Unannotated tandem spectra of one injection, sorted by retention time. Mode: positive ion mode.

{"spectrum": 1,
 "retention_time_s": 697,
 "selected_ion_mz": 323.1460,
 "ms2": [[123.1208,72],[207.1062,121],[211.0739,83],[227.0682,66],[239.0696,81],[241.0549,93],[251.0806,76],[255.0521,74],[261.8941,185],[271.1018,131],[274.0468,76],[279.9198,95],[281.0736,68],[282.0863,87],[283.8258,86],[285.1187,115],[299.0920,95],[300.6804,68],[305.1269,80],[321.1763,135],[321.2150,111],[323.1481,1000]]}

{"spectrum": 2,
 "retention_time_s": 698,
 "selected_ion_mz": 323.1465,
 "ms2": [[123.0416,122],[152.0654,100],[165.0822,79],[179.1015,77],[191.0670,94],[195.0738,104],[195.1012,159],[205.0794,110],[211.0708,177],[213.0548,81],[229.0496,86],[233.9012,112],[239.0660,79],[241.0468,114],[247.0953,75],[255.1454,98],[261.8904,92],[277.1408,102],[281.0737,208],[296.1484,77],[321.1680,96],[323.1469,1000]]}

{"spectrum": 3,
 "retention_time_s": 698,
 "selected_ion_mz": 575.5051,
 "ms2": [[85.1036,118],[137.1338,95],[153.0557,140],[155.0659,109],[161.0941,97],[161.1354,92],[164.1568,100],[197.0770,90],[211.0048,88],[237.1078,109],[243.1855,270],[252.0777,109],[261.1865,90],[321.1480,92],[321.2363,104],[345.2378,251],[349.1324,97],[377.2283,104],[573.2858,100],[573.4246,109],[573.4976,315],[575.5035,1000]]}

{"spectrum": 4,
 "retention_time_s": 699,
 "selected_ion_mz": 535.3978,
 "ms2": [[111.1197,28],[183.1376,35],[195.1067,35],[217.1578,30],[263.1255,35],[265.1496,26],[279.1583,32],[281.0803,26],[281.1727,75],[282.2765,99],[309.1395,30],[313.2190,32],[313.2800,77],[391.2806,30],[397.2943,31],[517.3989,31],[519.3997,73],[532.3987,30],[533.2507,33],[533.3464,57],[533.4678,36],[535.3990,1000]]}

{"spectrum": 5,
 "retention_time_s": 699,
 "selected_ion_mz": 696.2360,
 "ms2": [[363.2143,162],[479.1355,126],[492.1037,156],[493.1064,88],[494.1110,107],[494.1535,756],[495.1532,141],[496.1507,382],[497.1526,121],[506.1095,161],[507.1215,88],[508.1152,180],[520.1316,203],[521.1363,239],[522.1323,112],[573.4842,115],[575.5081,274],[622.2017,1000],[623.2006,431],[624.1987,731],[625.2025,161],[696.2362,381]]}

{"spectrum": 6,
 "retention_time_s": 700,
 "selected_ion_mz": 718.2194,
 "ms2": [[93.0716,52],[135.1192,64],[147.1232,65],[148.9991,215],[175.0335,47],[183.0430,50],[231.2099,44],[262.2708,58],[263.0156,47],[573.4828,63],[575.4945,99],[576.5023,66],[589.5114,63],[590.5183,89],[597.4847,104],[671.4495,47],[696.5464,46],[697.4451,44],[714.5732,52],[715.4963,44],[716.4579,74],[718.2216,1000]]}

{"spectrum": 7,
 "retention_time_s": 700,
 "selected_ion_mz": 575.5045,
 "ms2": [[81.0716,110],[83.0839,232],[125.0852,107],[169.1036,150],[199.0385,128],[231.2059,107],[239.1242,141],[271.1244,113],[293.1698,116],[333.1694,110],[337.2714,110],[345.2460,263],[349.1360,388],[363.2552,125],[407.2272,153],[439.1599,141],[467.1840,122],[559.3486,113],[572.3143,128],[573.2879,229],[573.4916,676],[575.5027,1000]]}

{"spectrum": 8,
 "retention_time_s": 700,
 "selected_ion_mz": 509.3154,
 "ms2": [[122.9720,155],[161.0938,115],[165.0566,135],[180.0771,128],[184.8918,112],[211.1230,141],[247.0935,125],[249.1131,112],[249.9250,158],[251.0676,178],[251.1311,112],[253.1479,151],[256.2635,237],[268.1005,112],[280.1413,174],[281.0836,1000],[282.0874,135],[283.2570,112],[323.1396,201],[379.2174,125],[507.2831,171],[509.3174,599]]}

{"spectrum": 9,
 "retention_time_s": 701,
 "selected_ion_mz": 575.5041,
 "ms2": [[96.0795,119],[125.0565,151],[137.0509,103],[161.0216,98],[169.1033,151],[211.0889,108],[240.1698,124],[243.1742,217],[271.0677,138],[274.0704,106],[295.1563,106],[333.2250,130],[339.0319,101],[345.2397,513],[346.2446,172],[349.1406,188],[538.2676,106],[573.2363,146],[573.2797,130],[573.4363,116],[573.4955,1000],[575.5074,672]]}

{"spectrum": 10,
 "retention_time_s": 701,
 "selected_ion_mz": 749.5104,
 "ms2": [[82.0755,72],[132.9813,94],[148.9966,332],[150.0013,139],[166.9720,74],[184.0742,128],[189.0585,72],[337.2717,76],[425.2097,87],[465.2420,112],[489.1975,74],[490.2496,96],[518.3569,87],[601.5131,130],[619.4636,92],[622.5118,79],[623.5006,153],[745.4788,218],[746.4925,267],[747.4296,79],[747.4882,392],[749.5099,1000]]}

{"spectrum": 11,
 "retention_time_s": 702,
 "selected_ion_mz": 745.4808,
 "ms2": [[95.0411,156],[95.0829,193],[127.1087,156],[143.0848,130],[148.9969,1000],[170.9796,229],[193.0556,143],[194.9990,126],[329.1655,140],[386.6927,136],[413.1711,126],[424.2164,130],[467.2519,196],[575.5056,236],[577.5337,143],[599.5212,143],[601.5135,153],[622.4612,140],[623.4992,299],[685.6171,136],[743.4653,159],[745.4844,768]]}

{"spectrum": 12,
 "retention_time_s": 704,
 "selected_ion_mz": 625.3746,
 "ms2": [[119.0841,15],[177.1207,18],[199.1396,10],[221.1498,11],[335.2562,17],[371.1035,24],[391.0018,11],[406.2136,13],[407.2246,18],[419.2199,12],[421.2484,12],[423.2658,11],[450.2541,10],[478.9284,11],[549.2890,22],[577.2700,16],[604.3538,11],[622.0374,23],[622.3012,16],[623.0429,13],[623.3224,133],[625.3745,1000]]}

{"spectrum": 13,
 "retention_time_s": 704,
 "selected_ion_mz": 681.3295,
 "ms2": [[327.1079,73],[405.2157,114],[406.2093,124],[417.2015,66],[421.2331,89],[452.2220,67],[491.2472,87],[503.2405,504],[504.0883,65],[504.2637,93],[505.2445,89],[549.2893,330],[550.2830,73],[552.4948,141],[553.5085,78],[576.2786,97],[593.2758,525],[594.2780,171],[595.2805,139],[622.1913,96],[635.2860,112],[681.3302,1000]]}

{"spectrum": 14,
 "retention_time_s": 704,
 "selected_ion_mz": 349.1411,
 "ms2": [[142.9992,69],[153.1659,64],[175.0379,84],[179.1658,76],[195.1009,108],[230.7688,98],[256.9862,57],[264.1628,84],[265.1791,61],[277.1141,54],[280.1989,66],[288.1373,64],[293.1497,79],[330.1606,79],[344.2734,52],[347.1233,47],[347.2641,74],[349.1422,1000]]}

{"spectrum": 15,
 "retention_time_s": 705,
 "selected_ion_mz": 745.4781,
 "ms2": [[109.0285,119],[123.0421,122],[148.9977,340],[170.9841,95],[249.2190,93],[313.1612,82],[327.1602,97],[441.1205,106],[469.2872,84],[489.2386,80],[532.5013,82],[550.5368,124],[575.5068,157],[587.4816,84],[588.1202,280],[601.5251,124],[602.5285,108],[620.4724,104],[623.4994,143],[742.4409,93],[743.3846,132],[745.4809,1000]]}

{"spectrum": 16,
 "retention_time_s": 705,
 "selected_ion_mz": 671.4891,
 "ms2": [[81.0307,172],[123.0421,200],[125.0595,139],[230.1642,103],[292.0891,108],[335.2220,106],[337.8839,106],[345.2370,261],[346.2285,125],[349.1469,450],[349.2138,106],[350.1542,111],[361.0994,100],[391.2414,128],[487.3354,94],[524.7252,94],[549.4968,94],[612.5369,122],[668.4382,164],[669.3488,103],[669.4682,211],[671.4923,1000]]}

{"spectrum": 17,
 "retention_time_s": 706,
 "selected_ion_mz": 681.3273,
 "ms2": [[164.0810,177],[197.0757,185],[261.2194,224],[264.2785,185],[269.1315,197],[324.9861,205],[360.3145,165],[363.0870,197],[420.2246,343],[423.2516,154],[451.3557,299],[475.2441,157],[503.2416,406],[534.1439,209],[534.4877,248],[549.2774,287],[549.3144,220],[552.4899,291],[559.4714,189],[593.2699,1000],[594.2717,217],[681.3320,941]]}

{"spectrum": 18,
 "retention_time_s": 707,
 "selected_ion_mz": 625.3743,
 "ms2": [[80.9484,15],[123.0268,15],[137.0551,27],[157.1054,14],[175.1462,16],[178.1055,16],[219.1775,15],[253.0602,15],[281.2320,15],[335.2631,22],[367.1772,15],[425.7375,14],[430.4423,14],[489.2733,18],[497.3949,23],[609.4476,27],[622.0255,48],[622.3130,22],[622.4871,24],[622.5828,15],[623.3547,44],[625.3749,1000]]}

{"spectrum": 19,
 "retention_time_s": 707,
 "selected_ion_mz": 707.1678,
 "ms2": [[82.9457,33],[86.0680,31],[161.1294,38],[165.1712,35],[239.2442,58],[259.0987,44],[286.0056,31],[287.0024,43],[311.1454,43],[358.0715,31],[371.0986,59],[373.0984,66],[463.3173,31],[576.5077,54],[577.4995,87],[580.5317,37],[585.4903,75],[586.5013,38],[703.5573,40],[705.2175,42],[705.3443,35],[707.1664,1000]]}

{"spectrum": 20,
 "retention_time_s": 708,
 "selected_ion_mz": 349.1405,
 "ms2": [[80.9452,61],[115.9643,72],[123.0443,101],[181.0861,75],[215.0260,72],[218.8611,81],[218.9973,69],[228.0774,69],[239.1275,55],[277.1391,69],[289.1000,69],[291.1528,66],[347.1417,167],[349.1421,1000]]}

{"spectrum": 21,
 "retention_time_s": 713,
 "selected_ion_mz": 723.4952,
 "ms2": [[95.0851,198],[97.1022,152],[109.1030,150],[123.1176,175],[148.9978,551],[195.0976,118],[261.2226,190],[323.1418,114],[593.4398,152],[594.4413,114],[597.4931,356],[598.4895,274],[599.4870,365],[600.5101,245],[601.5193,498],[602.5198,129],[685.4319,135],[720.3370,131],[720.4528,162],[720.4860,171],[721.4716,169],[723.4869,1000]]}

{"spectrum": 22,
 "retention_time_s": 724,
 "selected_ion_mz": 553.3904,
 "ms2": [[123.0440,76],[131.9505,41],[165.0884,40],[228.0175,40],[240.1377,53],[242.0781,40],[261.1999,49],[263.1252,49],[271.1196,99],[293.1257,47],[299.3507,70],[307.1507,41],[381.1551,55],[443.2274,41],[451.1686,42],[506.4981,42],[550.6278,1000],[551.2458,73],[551.3878,85],[551.5073,51],[551.6343,332],[553.3900,781]]}

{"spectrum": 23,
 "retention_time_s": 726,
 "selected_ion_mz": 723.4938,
 "ms2": [[81.0687,67],[123.0388,72],[123.1155,143],[148.9966,580],[175.1581,82],[211.0999,57],[248.1256,59],[263.2336,67],[359.2617,57],[499.2857,70],[575.5078,74],[593.4460,55],[594.4633,66],[597.4825,320],[598.4958,137],[599.5178,76],[601.5138,280],[602.5198,89],[719.4599,73],[720.4653,331],[721.4787,189],[723.5009,1000]]}

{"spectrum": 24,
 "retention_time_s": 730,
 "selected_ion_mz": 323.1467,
 "ms2": [[102.9797,58],[143.1065,46],[166.0583,46],[177.1012,46],[183.0824,78],[185.0608,83],[212.0977,53],[213.0466,46],[215.1087,72],[220.8677,61],[223.1068,53],[241.0501,83],[253.0511,51],[255.0648,207],[261.8952,71],[271.0822,60],[281.0801,97],[282.0825,62],[285.1232,89],[321.1678,57],[321.2510,86],[323.1477,1000]]}

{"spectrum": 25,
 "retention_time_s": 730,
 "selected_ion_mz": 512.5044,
 "ms2": [[123.0411,60],[174.0090,78],[251.0676,108],[252.0786,52],[253.0685,56],[256.2655,428],[257.2673,114],[265.1383,53],[267.1088,54],[274.2654,82],[280.1243,56],[281.0775,74],[282.0821,88],[283.2643,263],[284.2653,56],[284.8160,52],[371.1788,60],[383.1706,53],[411.2020,56],[443.1752,62],[509.2362,56],[512.5075,1000]]}

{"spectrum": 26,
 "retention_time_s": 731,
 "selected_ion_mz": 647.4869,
 "ms2": [[140.0711,51],[170.1205,69],[246.1953,43],[315.1934,58],[317.2116,71],[335.2168,71],[335.2659,82],[337.1651,67],[337.2767,51],[355.1604,44],[391.2486,77],[403.1895,45],[409.2287,48],[489.3398,63],[547.2298,51],[602.4535,53],[629.5170,49],[644.4763,73],[644.5300,72],[645.4648,95],[645.5375,64],[647.4913,1000]]}

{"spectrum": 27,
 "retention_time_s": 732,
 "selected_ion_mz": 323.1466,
 "ms2": [[123.0406,66],[161.0591,70],[172.8691,61],[173.0639,95],[191.0644,133],[213.0558,86],[229.0462,70],[229.0854,99],[230.0568,65],[243.0617,68],[243.8842,97],[253.0881,90],[255.0545,92],[261.8931,320],[265.1366,66],[281.0773,102],[285.1164,111],[297.1142,77],[299.0904,102],[321.1368,101],[321.1743,154],[323.1511,1000]]}

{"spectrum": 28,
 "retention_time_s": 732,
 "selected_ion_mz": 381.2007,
 "ms2": [[123.0448,202],[125.0616,91],[139.0350,84],[165.0572,84],[170.9923,87],[179.0705,154],[195.0986,89],[203.0353,123],[217.0461,99],[221.1216,99],[229.0467,139],[229.0876,147],[230.0355,111],[245.0815,99],[257.0865,394],[271.1027,190],[285.1530,120],[313.1429,1000],[313.3081,89],[314.1470,312],[340.3543,115],[379.1761,262]]}

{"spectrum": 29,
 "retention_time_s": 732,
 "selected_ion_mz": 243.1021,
 "ms2": [[121.0668,116],[129.0688,71],[131.0475,419],[145.0638,190],[155.0881,93],[161.0587,71],[171.0880,71],[173.0584,157],[174.0650,62],[175.0388,130],[177.0539,68],[187.0182,60],[187.0371,68],[189.0541,797],[190.0590,211],[201.0535,120],[211.0742,297],[213.0533,179],[215.0663,114],[227.0680,158],[229.0979,128],[243.1039,1000]]}

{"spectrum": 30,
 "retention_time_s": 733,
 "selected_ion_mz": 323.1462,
 "ms2": [[109.1050,51],[148.0490,51],[163.1288,51],[165.0496,45],[178.0740,52],[211.0640,56],[223.0939,49],[227.0681,47],[241.0299,55],[241.0549,45],[255.0626,150],[258.0987,61],[265.0994,47],[280.2601,56],[281.0803,376],[282.0621,58],[284.2992,44],[297.1251,62],[305.1194,55],[321.1605,176],[321.2181,62],[323.1474,1000]]}

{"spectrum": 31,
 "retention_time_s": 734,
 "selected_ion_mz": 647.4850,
 "ms2": [[125.0241,127],[173.0207,124],[281.1037,130],[294.7769,101],[308.8201,98],[329.1500,176],[335.1533,114],[371.1467,122],[391.2457,163],[392.2451,119],[405.0479,119],[421.0638,127],[421.2814,106],[423.2196,106],[448.2184,132],[626.5699,114],[644.3224,184],[644.3948,231],[644.4605,306],[645.3186,301],[645.4714,264],[647.4905,1000]]}

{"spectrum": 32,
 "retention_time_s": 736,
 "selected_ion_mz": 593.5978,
 "ms2": [[81.0705,82],[135.1204,60],[140.0515,45],[179.0623,48],[243.1877,46],[247.0975,53],[257.0779,45],[282.2801,45],[287.0483,45],[309.3282,227],[310.3094,1000],[311.3094,361],[327.3387,195],[329.3559,58],[338.3403,83],[349.1400,106],[409.0555,45],[437.1793,51],[531.4958,60],[590.8824,47],[591.2816,75],[593.6020,615]]}

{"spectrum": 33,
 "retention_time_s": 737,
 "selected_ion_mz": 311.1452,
 "ms2": [[107.9689,425],[121.0632,513],[123.0400,1000],[123.1165,387],[130.0454,675],[136.1204,563],[137.0608,487],[173.0582,375],[177.0192,450],[181.0848,538],[183.0179,437],[195.0961,363],[214.0619,375],[231.2178,463],[237.1103,925],[239.0671,363],[249.0400,450],[271.0948,538],[280.0853,400],[288.0319,450],[309.1292,713],[309.1722,487]]}

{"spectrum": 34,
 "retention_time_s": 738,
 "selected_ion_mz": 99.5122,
 "ms2": [[88.0051,548],[90.5079,63],[97.0090,1000],[98.0055,242],[99.5122,165]]}

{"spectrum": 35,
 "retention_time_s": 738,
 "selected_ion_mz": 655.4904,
 "ms2": [[98.1020,38],[115.1171,31],[119.0835,176],[123.0457,30],[158.0911,30],[209.1527,30],[237.1090,36],[251.1240,38],[265.1165,27],[269.8801,32],[319.2226,93],[329.1711,49],[337.2793,30],[355.1660,36],[357.0700,30],[359.2581,35],[573.5071,37],[600.2766,30],[653.2744,44],[653.3420,53],[653.4670,40],[655.4926,1000]]}

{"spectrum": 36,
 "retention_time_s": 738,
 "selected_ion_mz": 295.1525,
 "ms2": [[115.9629,127],[123.0385,312],[161.0090,102],[165.0923,148],[178.0874,135],[195.0937,193],[198.9968,119],[209.0792,119],[217.9836,119],[221.1143,152],[223.0966,238],[229.0823,143],[231.8755,143],[235.1393,123],[236.1379,152],[237.1148,184],[250.1640,156],[252.0736,168],[274.0627,168],[293.1373,98],[293.1938,271],[295.1509,1000]]}

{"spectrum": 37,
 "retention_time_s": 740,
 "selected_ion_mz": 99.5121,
 "ms2": [[83.9926,128],[88.0044,98],[89.0023,243],[97.0101,1000],[97.9994,112]]}

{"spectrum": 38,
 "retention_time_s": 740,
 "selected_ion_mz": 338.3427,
 "ms2": [[81.0707,115],[83.0841,142],[97.1021,278],[100.0756,305],[109.0973,192],[114.0927,169],[119.0461,112],[121.0985,219],[123.0393,237],[135.1183,124],[149.1250,145],[178.1684,115],[180.9202,124],[209.0793,183],[235.1309,195],[237.2245,115],[240.2344,130],[278.1086,124],[321.3244,130],[336.2162,160],[336.2687,201],[338.3457,1000]]}

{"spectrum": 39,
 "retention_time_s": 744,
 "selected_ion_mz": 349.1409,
 "ms2": [[123.1196,130],[135.1141,165],[137.0562,125],[163.0732,155],[191.0735,115],[193.0835,85],[211.1347,170],[246.1060,165],[247.2069,95],[257.1489,135],[262.1159,130],[291.1541,165],[294.1343,120],[318.9730,125],[323.1613,85],[347.1517,90],[347.1862,250],[347.2542,300],[347.3845,80],[349.1389,1000]]}

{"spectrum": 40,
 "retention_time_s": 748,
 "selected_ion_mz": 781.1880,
 "ms2": [[121.1066,77],[158.9681,55],[158.9921,75],[184.0717,49],[186.0806,55],[221.1122,59],[225.0387,72],[225.0690,76],[265.1054,99],[291.9636,53],[299.0630,80],[335.1491,50],[337.1574,101],[355.0727,69],[358.0594,66],[372.0925,72],[415.1415,49],[595.4584,53],[619.5309,50],[779.4746,99],[779.6102,67],[781.1850,1000]]}

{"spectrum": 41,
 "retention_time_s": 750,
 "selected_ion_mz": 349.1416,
 "ms2": [[87.0429,347],[109.0740,445],[115.0726,445],[123.0435,472],[135.0397,319],[179.0680,445],[181.0801,500],[198.8840,445],[219.1014,389],[229.0883,361],[231.0995,458],[237.1057,403],[239.0403,333],[269.1063,417],[283.1158,333],[291.1110,430],[293.1309,292],[318.1234,458],[323.7200,333],[336.4120,445],[347.1556,1000],[347.1894,667]]}

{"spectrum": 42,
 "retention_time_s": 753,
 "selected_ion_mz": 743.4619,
 "ms2": [[124.9362,59],[133.0996,62],[145.1050,67],[148.9967,384],[170.9803,80],[239.0903,68],[299.0622,96],[437.1871,78],[465.2322,86],[573.4988,70],[574.4817,152],[575.4855,59],[595.4893,63],[601.5239,73],[615.4981,114],[616.4955,59],[616.5367,63],[617.4508,183],[617.5093,69],[618.4435,69],[741.5126,70],[743.4598,1000]]}

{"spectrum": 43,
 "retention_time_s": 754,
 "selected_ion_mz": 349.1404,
 "ms2": [[81.0295,646],[93.0663,230],[156.9597,257],[161.9886,212],[178.1031,292],[190.0170,283],[221.1131,310],[223.1400,212],[224.1084,283],[227.0934,239],[245.0763,239],[249.1440,239],[251.1609,345],[262.0709,327],[271.1666,221],[281.1434,389],[303.1994,301],[333.2274,221],[347.1465,345],[347.1799,1000],[347.2201,203],[347.2520,619]]}

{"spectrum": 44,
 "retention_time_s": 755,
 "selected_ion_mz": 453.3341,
 "ms2": [[81.0713,34],[121.0628,30],[123.0406,76],[137.0546,27],[179.0703,52],[184.1390,41],[187.0359,442],[188.0418,58],[209.0794,97],[211.1006,49],[223.0940,40],[241.0161,34],[278.0104,28],[296.1677,46],[334.2840,33],[335.1454,29],[361.1509,34],[385.2514,28],[424.7371,28],[437.4305,44],[451.2342,98],[453.3342,1000]]}

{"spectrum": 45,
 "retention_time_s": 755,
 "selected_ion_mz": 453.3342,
 "ms2": [[103.0398,24],[125.0944,24],[137.0525,22],[138.1274,24],[187.0364,466],[188.0435,30],[193.0797,45],[194.0859,24],[195.0860,35],[195.1031,41],[199.0260,22],[223.0990,23],[351.1730,24],[364.1680,23],[382.4054,24],[393.2647,24],[435.2156,23],[437.4153,42],[451.1919,36],[451.2285,74],[451.2708,39],[453.3337,1000]]}

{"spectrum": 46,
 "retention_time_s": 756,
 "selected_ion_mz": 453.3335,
 "ms2": [[80.0233,18],[102.0554,17],[123.0413,32],[137.0568,25],[147.0454,16],[179.1057,22],[183.0505,16],[187.0367,542],[188.0341,18],[205.0480,24],[209.0768,56],[235.1303,40],[266.0924,17],[313.9224,18],[321.1391,18],[367.1945,30],[377.3913,18],[436.4370,21],[437.4243,41],[451.1727,21],[451.2516,59],[453.3335,1000]]}

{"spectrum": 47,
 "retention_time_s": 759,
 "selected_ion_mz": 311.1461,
 "ms2": [[80.9464,128],[123.0817,196],[143.9760,117],[150.1216,142],[179.0667,185],[181.0865,199],[187.0705,121],[193.0587,117],[195.1042,153],[197.0701,135],[201.0583,132],[207.1341,135],[209.1003,117],[233.0856,135],[235.1282,142],[242.0677,149],[255.1115,157],[257.0816,125],[271.1269,125],[309.1324,754],[309.2422,121],[311.1440,1000]]}

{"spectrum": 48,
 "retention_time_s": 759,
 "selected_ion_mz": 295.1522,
 "ms2": [[109.0661,83],[123.0395,223],[125.0259,76],[139.0449,119],[142.9734,92],[165.0918,89],[177.0861,269],[178.0969,80],[179.0490,101],[179.0675,131],[179.1026,76],[187.1488,83],[193.0812,119],[195.1007,86],[226.9447,76],[235.0929,76],[235.1315,125],[237.1053,235],[238.1086,86],[292.9668,86],[293.1664,165],[295.1546,1000]]}

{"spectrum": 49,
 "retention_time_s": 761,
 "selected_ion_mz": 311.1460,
 "ms2": [[95.0786,133],[124.0441,176],[137.0620,355],[145.0640,180],[155.0722,152],[169.0141,137],[170.9658,156],[178.8823,156],[181.0872,305],[193.1013,168],[193.1438,133],[197.0790,137],[228.0677,133],[237.1087,301],[249.0875,176],[257.1202,148],[269.2621,141],[295.2260,152],[297.1111,152],[309.1319,332],[309.1748,137],[311.1492,1000]]}

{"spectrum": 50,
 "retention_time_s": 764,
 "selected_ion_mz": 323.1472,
 "ms2": [[159.0422,64],[165.0499,28],[167.0702,31],[191.0748,34],[197.1154,28],[201.1611,34],[211.0362,32],[213.0552,53],[223.0926,35],[235.1224,31],[239.0699,51],[255.0623,38],[261.8919,29],[265.1107,38],[281.0782,130],[285.1112,64],[297.1084,54],[299.0948,32],[311.1300,38],[321.1360,105],[321.2075,32],[323.1493,1000]]}

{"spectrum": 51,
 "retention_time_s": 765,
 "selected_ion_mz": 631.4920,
 "ms2": [[76.0797,137],[87.0314,143],[123.0411,236],[128.0669,114],[166.0611,122],[195.1015,260],[198.0812,125],[225.1055,152],[227.0702,125],[234.9996,114],[237.1040,134],[319.2310,131],[335.2184,120],[355.0710,195],[409.1708,169],[571.5027,122],[627.6243,157],[629.3002,120],[629.3455,137],[629.5039,280],[629.5640,160],[631.4979,1000]]}

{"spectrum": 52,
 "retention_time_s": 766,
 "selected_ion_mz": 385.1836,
 "ms2": [[99.0483,146],[113.0570,142],[123.0418,1000],[125.0190,229],[135.1210,150],[137.0577,457],[180.0724,150],[181.0820,191],[197.0418,146],[223.0985,146],[225.0394,142],[237.1184,259],[248.2047,146],[253.1033,191],[255.1202,259],[311.1397,146],[312.1578,187],[325.1715,165],[383.1669,670],[383.2070,625],[383.2507,142],[385.1848,843]]}

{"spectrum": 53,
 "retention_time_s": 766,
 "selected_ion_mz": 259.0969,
 "ms2": [[173.0596,18],[175.0776,11],[189.0531,46],[191.2154,11],[200.0455,22],[201.0557,48],[202.0870,11],[203.0740,16],[205.0476,43],[206.0551,12],[213.0537,37],[215.0689,10],[216.0429,12],[217.0486,62],[227.0697,85],[229.0507,173],[230.0500,29],[231.0677,14],[231.1054,20],[243.0615,56],[244.0740,32],[259.0966,1000]]}

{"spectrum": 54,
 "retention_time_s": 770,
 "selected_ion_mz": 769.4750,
 "ms2": [[95.0867,26],[121.0580,20],[124.9378,40],[164.9852,25],[170.9793,87],[178.9996,38],[180.0634,21],[211.0094,51],[229.0033,28],[281.1359,20],[325.2102,76],[333.2091,23],[433.2110,25],[467.2546,80],[468.2789,20],[489.2345,97],[537.3865,20],[766.5170,28],[767.4615,28],[767.5128,24],[767.5706,30],[769.4738,1000]]}

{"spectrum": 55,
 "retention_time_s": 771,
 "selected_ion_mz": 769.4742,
 "ms2": [[123.0415,59],[124.9388,29],[164.9807,25],[170.9784,48],[224.2373,21],[230.0044,28],[297.1331,21],[325.2103,244],[327.2250,23],[425.1792,21],[433.2051,32],[461.2061,26],[467.2577,106],[468.2522,28],[469.2641,30],[489.2343,222],[490.2374,20],[765.3929,21],[766.4803,25],[767.4589,28],[767.5059,29],[769.4747,1000]]}

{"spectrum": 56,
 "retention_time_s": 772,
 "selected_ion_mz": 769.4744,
 "ms2": [[123.0407,25],[124.9361,39],[137.0540,38],[170.9777,95],[179.0020,21],[194.9938,34],[211.0135,34],[271.1913,19],[325.2098,146],[326.2153,49],[386.3108,21],[425.2112,24],[433.2161,32],[461.2109,19],[467.2564,116],[468.2564,28],[489.2348,117],[490.2333,32],[750.0675,19],[767.4676,32],[767.5334,22],[769.4775,1000]]}

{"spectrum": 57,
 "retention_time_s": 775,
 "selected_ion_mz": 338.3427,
 "ms2": [[83.0862,211],[91.0512,171],[97.1007,325],[99.0782,134],[113.0954,195],[115.0513,128],[123.0430,158],[123.1184,218],[136.0665,128],[142.1331,258],[149.1390,121],[153.1235,141],[185.0158,141],[191.0637,124],[211.0995,144],[212.1978,117],[263.1690,131],[277.1778,158],[282.2767,205],[319.1052,134],[321.0889,151],[338.3392,1000]]}

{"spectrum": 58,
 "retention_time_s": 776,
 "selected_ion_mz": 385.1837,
 "ms2": [[82.9744,174],[85.0362,174],[95.0514,174],[123.0407,382],[137.0558,184],[191.1842,128],[201.1684,149],[226.0763,135],[243.1696,149],[253.1098,205],[255.1234,128],[257.1136,142],[279.1284,128],[289.1013,122],[309.1288,229],[314.8987,128],[327.1667,146],[345.2432,194],[383.1680,149],[383.1974,250],[383.2398,278],[385.1850,1000]]}

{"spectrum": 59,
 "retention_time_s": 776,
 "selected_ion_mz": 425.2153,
 "ms2": [[123.0408,131],[123.0783,126],[137.0555,177],[149.8091,112],[150.0864,98],[151.0751,98],[165.0533,126],[179.0715,105],[179.1068,174],[180.9793,105],[181.0863,162],[209.0768,124],[235.0909,143],[235.1286,131],[237.1071,260],[309.1415,98],[313.1410,115],[335.1855,179],[351.1788,105],[423.1692,191],[423.2090,220],[425.2106,1000]]}

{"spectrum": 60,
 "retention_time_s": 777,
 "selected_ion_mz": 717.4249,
 "ms2": [[121.1032,56],[148.9971,166],[151.1107,38],[193.1619,66],[195.1016,32],[209.0793,34],[225.0397,35],[228.1512,44],[282.2786,41],[409.2059,32],[441.2173,107],[442.2248,50],[497.2789,1000],[498.2865,170],[499.2764,35],[573.4830,35],[575.4854,33],[589.5256,59],[595.4769,95],[715.4003,49],[715.5484,44],[717.4244,879]]}

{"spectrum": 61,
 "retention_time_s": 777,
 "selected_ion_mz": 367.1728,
 "ms2": [[122.1031,366],[136.0500,416],[137.0582,1000],[177.0892,327],[182.0862,366],[193.0846,931],[195.1043,337],[209.0571,614],[235.0933,346],[237.0859,604],[238.1065,337],[239.0614,376],[251.1227,396],[267.0831,337],[278.1450,356],[293.1309,782],[296.0165,346],[297.0672,376],[311.1323,366],[331.1845,475],[365.1664,861],[365.2340,327]]}

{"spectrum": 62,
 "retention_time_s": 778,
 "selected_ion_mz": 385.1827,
 "ms2": [[107.0859,139],[123.0409,299],[124.0458,248],[137.0568,277],[148.0329,146],[181.0783,193],[199.0654,219],[211.1168,153],[220.1292,139],[221.1091,153],[237.0857,142],[237.1098,318],[248.0237,153],[255.1180,270],[285.1055,190],[295.1465,252],[305.9046,146],[344.0462,157],[383.1685,496],[383.2085,705],[383.2610,252],[385.1836,1000]]}

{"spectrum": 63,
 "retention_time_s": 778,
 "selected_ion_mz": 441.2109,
 "ms2": [[99.0316,164],[116.0726,307],[137.0584,360],[144.9870,240],[165.0531,253],[177.0881,218],[180.0376,200],[183.0639,200],[197.0774,191],[209.0828,187],[209.8380,200],[213.0702,169],[237.1133,453],[251.0875,173],[251.1268,209],[252.1021,249],[295.1118,164],[351.2136,191],[379.2226,276],[439.1970,489],[439.2326,942],[441.2047,1000]]}

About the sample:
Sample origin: Citrus sinensis
Instrument: maXis 4G
Preparation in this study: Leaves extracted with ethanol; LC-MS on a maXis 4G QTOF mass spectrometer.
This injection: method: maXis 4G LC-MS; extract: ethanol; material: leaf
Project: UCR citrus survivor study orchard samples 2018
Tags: citrus, greening, HLB, leaf, orchard, florida
MassIVE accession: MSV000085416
